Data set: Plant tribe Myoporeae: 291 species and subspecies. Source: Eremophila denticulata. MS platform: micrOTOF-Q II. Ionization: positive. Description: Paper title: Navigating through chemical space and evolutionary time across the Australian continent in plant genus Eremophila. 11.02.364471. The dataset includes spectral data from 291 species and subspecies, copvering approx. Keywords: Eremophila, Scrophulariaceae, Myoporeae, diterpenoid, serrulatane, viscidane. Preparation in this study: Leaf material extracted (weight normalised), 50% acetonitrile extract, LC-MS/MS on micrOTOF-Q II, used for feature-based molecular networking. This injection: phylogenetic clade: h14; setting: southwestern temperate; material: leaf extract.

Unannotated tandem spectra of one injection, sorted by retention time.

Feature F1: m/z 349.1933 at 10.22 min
+++ [>30%]: 269.190
++ [5-30%]: 109.100; 147.082; 159.080; 161.097; 171.079; 173.093; 175.076; 185.096; 189.091; 197.096; 199.112; 201.132; 203.105; 205.085; 211.111; 213.128; 214.128; 217.083; 225.090; 225.122; 227.144; 229.122; 231.098; 239.106; 253.119; 253.157; 255.134; 257.116; 257.193; 267.177; 270.194; 273.145; 285.188; 295.170; 313.177

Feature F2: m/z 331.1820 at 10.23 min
+++ [>30%]: 269.190
++ [5-30%]: 171.080; 199.113; 213.128; 225.093; 227.140; 231.103; 270.193; 273.150; 295.170
+ [<5%]: 157.067; 159.079; 161.096; 185.096; 189.093; 201.128; 214.133; 229.165; 239.104; 253.120; 255.139; 257.113; 267.172; 271.198; 285.180; 296.178; 313.177; 316.057

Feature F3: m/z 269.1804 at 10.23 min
+++ [>30%]: 171.081; 185.098; 199.111; 213.127; 227.144
++ [5-30%]: 157.065; 158.076; 159.081; 173.095; 184.095; 186.095; 187.118; 197.164; 198.099; 200.125; 201.127; 214.133; 225.124; 227.184; 228.146; 240.153; 254.169
+ [<5%]: 161.126; 170.886; 175.099; 187.194; 212.123; 215.142; 239.149; 241.164; 253.135

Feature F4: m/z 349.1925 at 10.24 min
+++ [>30%]: 213.128; 269.191
++ [5-30%]: 95.085; 159.082; 161.056; 161.096; 171.079; 173.094; 175.075; 185.099; 187.109; 189.093; 201.127; 203.104; 205.083; 211.111; 214.131; 215.138; 217.085; 225.120; 227.111; 227.142; 231.098; 239.105; 240.108; 253.157; 255.137; 257.115; 257.190; 259.134; 267.176; 270.195; 273.146; 285.183; 295.166; 313.177

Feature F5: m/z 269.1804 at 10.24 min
+++ [>30%]: 171.080; 185.098; 199.110; 213.129; 214.135
++ [5-30%]: 115.940; 159.079; 161.093; 172.084; 173.096; 184.084; 187.114; 196.088; 198.110; 200.115; 201.127; 211.109; 212.118; 225.129; 227.142; 228.144; 239.153; 240.151; 267.173
+ [<5%]: 96.093; 107.086; 128.068; 180.125; 240.206; 241.152; 254.166

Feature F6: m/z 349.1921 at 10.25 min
+++ [>30%]: 213.127; 269.190
++ [5-30%]: 147.081; 159.083; 161.095; 171.082; 175.076; 175.112; 187.074; 187.110; 189.091; 199.108; 201.088; 201.127; 203.104; 205.086; 211.110; 214.127; 215.105; 215.143; 225.123; 227.143; 229.119; 231.101; 239.105; 241.127; 253.122; 253.162; 257.118; 267.174; 268.177; 270.196; 273.147; 285.189; 295.169; 313.184

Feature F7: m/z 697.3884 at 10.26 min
+++ [>30%]: 269.189; 313.180; 331.192
++ [5-30%]: 270.193; 273.150; 314.183; 332.192; 349.201
+ [<5%]: 257.119; 271.186; 274.151; 295.165; 295.219; 350.208

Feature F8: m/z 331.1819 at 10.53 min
+++ [>30%]: 159.080; 161.095; 175.076; 189.091; 201.124; 203.104
++ [5-30%]: 67.057; 69.070; 81.068; 95.086; 97.099; 107.084; 133.063; 145.070; 147.083; 162.098; 171.077; 173.097; 175.104; 187.085; 187.107; 190.109; 191.071; 199.114; 205.085; 211.133; 213.126; 215.107; 215.147; 229.127; 231.116; 239.108; 257.127; 257.184; 267.168; 285.185

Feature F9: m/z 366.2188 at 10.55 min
+++ [>30%]: 161.095; 189.090; 201.127; 257.190; 313.179
++ [5-30%]: 147.081; 159.084; 162.099; 171.077; 175.076; 175.106; 187.111; 190.089; 199.106; 203.109; 204.108; 205.086; 211.107; 213.125; 215.110; 215.143; 217.124; 225.132; 229.126; 231.103; 239.104; 255.138; 257.116; 258.193; 267.178; 269.190; 270.188; 285.185; 286.188; 295.169; 314.187

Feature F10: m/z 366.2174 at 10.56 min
+++ [>30%]: 161.096; 189.092; 201.125; 203.107; 257.115; 257.190; 269.191; 285.183; 313.181
++ [5-30%]: 95.084; 147.081; 171.080; 175.078; 187.072; 187.106; 190.096; 199.111; 205.085; 213.125; 215.102; 215.143; 217.122; 229.127; 231.107; 239.110; 243.142; 245.114; 255.141; 258.197; 267.177; 270.200; 271.204; 295.171; 314.190; 315.195; 331.192

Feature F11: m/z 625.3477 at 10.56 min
+++ [>30%]: 313.179
++ [5-30%]: 257.107; 269.188; 270.208; 314.185
+ [<5%]: 255.136; 347.753

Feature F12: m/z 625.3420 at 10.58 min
+++ [>30%]: 313.178
++ [5-30%]: 269.185; 295.170; 314.182

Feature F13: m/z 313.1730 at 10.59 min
+++ [>30%]: 69.070; 133.064; 147.079; 159.080; 161.096; 171.078; 189.090; 201.124; 239.107; 240.110; 255.139; 257.116; 269.188
++ [5-30%]: 83.084; 95.084; 107.049; 145.062; 162.098; 173.099; 175.074; 175.108; 181.098; 185.095; 187.074; 199.096; 211.109; 213.131; 215.069; 215.145; 225.089; 225.125; 227.106; 253.134; 258.118; 259.129; 295.172

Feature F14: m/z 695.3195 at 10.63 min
+++ [>30%]: 297.184
++ [5-30%]: 187.078; 241.124; 269.187; 298.186; 299.195; 315.203; 387.146; 461.231; 479.246; 497.253; 498.257
+ [<5%]: 201.117; 205.082; 242.127; 259.131; 313.179; 331.184; 333.206; 365.193; 387.215; 388.138; 389.174; 433.241; 441.204; 462.229; 480.243

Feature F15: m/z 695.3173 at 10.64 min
+++ [>30%]: 297.185
++ [5-30%]: 241.124; 298.187; 387.141; 461.241; 479.251; 497.254; 498.255
+ [<5%]: 183.071; 187.074; 205.083; 227.149; 229.116; 242.123; 259.133; 269.193; 313.181; 315.197; 316.201; 331.179; 333.209; 388.141; 441.203; 462.251; 480.248

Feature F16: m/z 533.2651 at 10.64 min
+++ [>30%]: 221.080; 315.195; 333.207
++ [5-30%]: 165.050; 181.049; 203.068; 207.068; 222.083; 235.091; 259.129; 259.179; 334.209; 351.215; 402.930; 497.261
+ [<5%]: 183.063; 316.201; 335.287

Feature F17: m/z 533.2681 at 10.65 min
+++ [>30%]: 221.080; 315.195; 333.206
++ [5-30%]: 165.054; 181.047; 203.070; 207.062; 222.087; 235.095; 259.138; 316.196; 334.205; 351.216; 403.139
+ [<5%]: 163.080; 166.064; 177.089; 183.061; 201.086; 204.079; 204.141; 208.071; 217.088; 221.012; 231.108; 273.174; 289.216; 297.189; 335.209; 352.270; 515.256; 516.243

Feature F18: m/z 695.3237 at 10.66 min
+++ [>30%]: 297.185; 298.188
++ [5-30%]: 241.124; 299.210; 333.205; 387.147; 388.145; 461.229; 479.248; 497.244; 498.266
+ [<5%]: 81.040; 143.108; 183.063; 187.076; 229.120; 259.126; 269.199; 271.253; 315.192; 317.192; 335.211; 349.119; 351.197; 441.190; 441.274; 443.219; 444.213; 459.180; 459.298; 462.220; 462.293; 480.270; 499.317; 516.448; 533.273

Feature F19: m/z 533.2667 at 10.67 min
+++ [>30%]: 221.080; 333.206
++ [5-30%]: 181.049; 203.071; 207.067; 222.082; 235.095; 315.197; 316.199; 334.211; 351.214
+ [<5%]: 69.068; 137.063; 177.091; 182.058; 183.066; 204.077; 205.083; 217.077; 249.098; 259.147; 277.141; 289.210; 352.224; 403.126; 515.267

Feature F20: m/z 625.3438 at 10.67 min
+++ [>30%]: 313.178; 314.182
++ [5-30%]: 269.187
+ [<5%]: 213.125; 213.170; 245.171; 255.138; 257.130

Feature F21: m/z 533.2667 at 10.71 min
+++ [>30%]: 221.081; 333.205
++ [5-30%]: 181.053; 203.070; 207.065; 222.084; 235.095; 315.197; 316.200; 334.211; 351.212
+ [<5%]: 147.045; 163.040; 165.057; 177.092; 182.051; 189.049; 201.081; 204.075; 223.086; 245.131; 259.120; 277.147; 289.218; 352.223; 403.138; 497.244

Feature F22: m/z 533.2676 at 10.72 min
+++ [>30%]: 221.081; 333.205
++ [5-30%]: 165.057; 181.052; 191.105; 203.074; 207.066; 222.084; 235.095; 259.134; 315.198; 316.201; 334.207; 351.242; 352.225
+ [<5%]: 81.033; 137.052; 141.058; 147.046; 163.074; 183.068; 184.072; 195.081; 195.188; 204.073; 204.111; 205.137; 231.106; 245.115; 273.174; 277.164; 287.202; 289.218; 403.130; 403.171; 516.277

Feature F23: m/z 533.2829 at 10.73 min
+++ [>30%]: 221.079; 315.195; 333.205
++ [5-30%]: 181.051; 183.071; 203.070; 207.066; 222.087; 235.097; 316.195; 334.208; 351.207
+ [<5%]: 147.054; 149.058; 163.072; 177.090; 184.078; 201.104; 217.087; 221.196; 232.159; 236.101; 245.119; 245.158; 277.148; 352.214; 515.282

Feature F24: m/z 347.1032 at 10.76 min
+++ [>30%]: 197.044
++ [5-30%]: 177.053; 182.022; 198.048; 311.169
+ [<5%]: 67.078; 105.077; 123.087; 137.065; 145.029; 164.008; 183.032; 192.068; 199.103; 203.069; 210.215; 227.163; 231.100; 239.095; 255.099; 267.171; 283.168; 285.093; 290.211; 293.193; 329.181

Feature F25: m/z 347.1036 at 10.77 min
+++ [>30%]: 197.044
++ [5-30%]: 145.026; 177.053; 178.056; 182.023; 198.051
+ [<5%]: 82.078; 169.831; 194.114; 211.116; 213.048; 267.165; 293.153; 311.159

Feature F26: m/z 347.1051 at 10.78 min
+++ [>30%]: 197.044
++ [5-30%]: 145.026; 177.056; 182.021; 198.046
+ [<5%]: 164.014; 203.069; 224.079; 229.078; 305.186; 311.162; 329.128

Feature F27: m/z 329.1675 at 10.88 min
+++ [>30%]: 173.060; 187.075; 243.139
++ [5-30%]: 145.062; 157.100; 159.043; 159.082; 160.089; 174.063; 174.101; 183.081; 185.103; 188.081; 189.090; 197.096; 199.100; 200.117; 201.089; 202.100; 203.084; 205.087; 207.096; 213.091; 215.101; 215.139; 215.173; 217.077; 227.138; 244.143; 245.120; 255.140; 259.101; 273.113; 311.160
+ [<5%]: 91.087; 257.113

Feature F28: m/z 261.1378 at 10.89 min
+++ [>30%]: 133.064; 147.082; 161.095; 187.074; 205.084
++ [5-30%]: 91.056; 105.067; 107.049; 117.074; 119.090; 121.061; 129.073; 131.084; 132.056; 143.059; 143.086; 145.062; 146.072; 157.097; 159.085; 162.103; 165.064; 171.111; 172.112; 173.060; 177.053; 188.092; 191.071; 192.068; 201.093; 202.124; 217.158; 219.107; 243.138; 244.135
+ [<5%]: 159.044

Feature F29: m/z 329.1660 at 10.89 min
+++ [>30%]: 173.059; 187.074; 243.138
++ [5-30%]: 144.057; 145.065; 146.070; 147.076; 159.041; 159.083; 160.081; 161.094; 171.087; 175.078; 185.058; 185.094; 188.081; 189.092; 199.109; 201.092; 213.095; 214.124; 215.144; 216.161; 244.138; 255.144; 257.119; 259.096; 259.146; 269.184; 273.116; 274.125
+ [<5%]: 117.074; 174.103; 186.100; 214.086; 247.124

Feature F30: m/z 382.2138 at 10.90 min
+++ [>30%]: 161.097; 187.075; 191.073; 205.087; 269.189
++ [5-30%]: 131.085; 133.065; 147.078; 159.080; 162.099; 162.147; 173.062; 177.052; 185.074; 189.089; 201.133; 206.091; 211.112; 213.132; 215.145; 217.084; 217.165; 218.085; 223.104; 231.101; 239.102; 243.141; 244.139; 255.153; 257.128; 257.220; 267.173; 295.173; 313.184; 314.172; 329.156

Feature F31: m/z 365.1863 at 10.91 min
+++ [>30%]: 161.095; 187.073; 205.086
++ [5-30%]: 67.054; 133.066; 143.085; 145.066; 147.080; 159.077; 162.100; 171.079; 173.057; 177.054; 185.069; 185.098; 188.078; 189.089; 191.070; 199.110; 201.124; 206.090; 213.088; 213.127; 215.104; 217.083; 219.102; 227.104; 227.153; 231.102; 243.128; 253.149; 267.178; 269.195; 273.147; 313.170; 315.189

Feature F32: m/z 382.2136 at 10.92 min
+++ [>30%]: 161.096; 187.072; 191.071; 205.086
++ [5-30%]: 69.072; 133.069; 147.081; 159.081; 162.102; 173.057; 177.055; 185.104; 189.090; 192.078; 199.069; 199.137; 201.095; 203.065; 206.086; 211.140; 213.089; 213.125; 217.082; 217.155; 225.112; 243.138; 244.137; 255.136; 257.117; 257.193; 265.166; 269.192; 270.197; 295.165; 313.175; 329.165

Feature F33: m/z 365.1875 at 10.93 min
+++ [>30%]: 161.097; 205.084
++ [5-30%]: 107.051; 133.068; 147.081; 159.080; 162.096; 173.060; 177.056; 185.093; 187.075; 189.085; 191.075; 199.105; 201.120; 206.095; 213.095; 213.143; 215.101; 215.147; 217.083; 217.156; 225.123; 227.145; 229.126; 231.137; 239.106; 243.144; 257.178; 267.200; 269.192; 270.184; 295.163; 313.186; 315.199; 350.382

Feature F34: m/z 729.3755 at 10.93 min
+++ [>30%]: 161.096; 205.087; 217.160; 261.150
++ [5-30%]: 147.083; 162.101; 177.052; 191.070; 199.143; 215.139; 217.087; 218.159; 243.138; 244.137; 255.165; 262.154; 269.188; 273.146; 311.159; 313.185; 329.173; 330.178; 347.184; 365.199
+ [<5%]: 133.065; 187.084; 202.127; 206.088; 219.107; 229.159; 256.147; 314.191; 329.270; 331.183; 333.202; 622.862

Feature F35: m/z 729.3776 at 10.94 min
+++ [>30%]: 161.097; 191.070; 205.085; 217.158; 243.140; 261.149; 329.174
++ [5-30%]: 133.064; 162.098; 177.057; 187.077; 206.088; 218.161; 229.154; 244.146; 255.140; 262.150; 269.186; 273.151; 311.162; 313.182; 330.177; 347.182; 348.178; 365.198
+ [<5%]: 134.066; 147.082; 147.165; 192.073; 199.152; 215.137; 227.139; 274.153; 314.185; 331.198; 333.207

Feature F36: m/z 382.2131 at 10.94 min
+++ [>30%]: 161.095; 187.075; 191.068; 205.085; 269.188
++ [5-30%]: 133.064; 143.093; 145.061; 147.081; 159.081; 162.101; 171.077; 173.058; 173.097; 177.057; 185.096; 189.088; 201.110; 203.073; 206.089; 213.095; 213.127; 215.137; 217.089; 217.153; 229.123; 229.156; 243.139; 245.112; 255.135; 270.199; 271.133; 273.144; 285.181; 313.180; 314.193

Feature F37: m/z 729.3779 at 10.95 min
+++ [>30%]: 161.094; 205.087; 217.159; 243.136; 261.148; 329.178
++ [5-30%]: 162.099; 177.055; 191.072; 206.091; 217.080; 218.160; 244.144; 255.136; 262.150; 269.189; 273.147; 287.128; 311.166; 313.170; 330.179; 331.185; 347.184; 365.194
+ [<5%]: 147.090; 187.073; 192.074; 205.163; 215.144; 219.100; 221.078; 231.113; 245.111; 255.193; 333.240; 348.211

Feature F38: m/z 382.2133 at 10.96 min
+++ [>30%]: 161.096; 187.074; 205.086; 269.188
++ [5-30%]: 85.065; 133.069; 147.084; 157.063; 159.084; 162.098; 171.088; 173.065; 173.098; 177.055; 178.054; 185.104; 187.105; 188.076; 189.091; 191.074; 199.107; 203.112; 206.087; 213.125; 217.087; 217.163; 229.158; 243.140; 255.146; 257.118; 259.133; 270.190; 273.143; 285.183; 295.168; 313.181

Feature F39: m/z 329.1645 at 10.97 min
+++ [>30%]: 173.063; 187.075; 243.138
++ [5-30%]: 145.064; 146.070; 147.080; 159.047; 159.081; 160.089; 161.098; 171.076; 172.087; 174.066; 185.062; 185.094; 188.079; 189.090; 197.127; 199.074; 201.093; 205.084; 207.094; 211.109; 213.093; 214.099; 215.146; 227.098; 227.140; 244.140; 245.074; 255.130; 256.132; 259.098; 269.190; 273.115; 311.165

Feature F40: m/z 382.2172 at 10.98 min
+++ [>30%]: 161.096; 205.086; 313.175
++ [5-30%]: 107.044; 133.062; 147.079; 159.079; 171.077; 173.096; 175.071; 177.055; 185.104; 187.077; 188.079; 189.091; 191.070; 192.073; 201.126; 203.106; 213.119; 215.104; 217.084; 225.125; 229.158; 231.099; 239.102; 243.138; 255.133; 257.117; 257.195; 259.134; 269.193; 273.145; 285.183; 295.173; 329.187
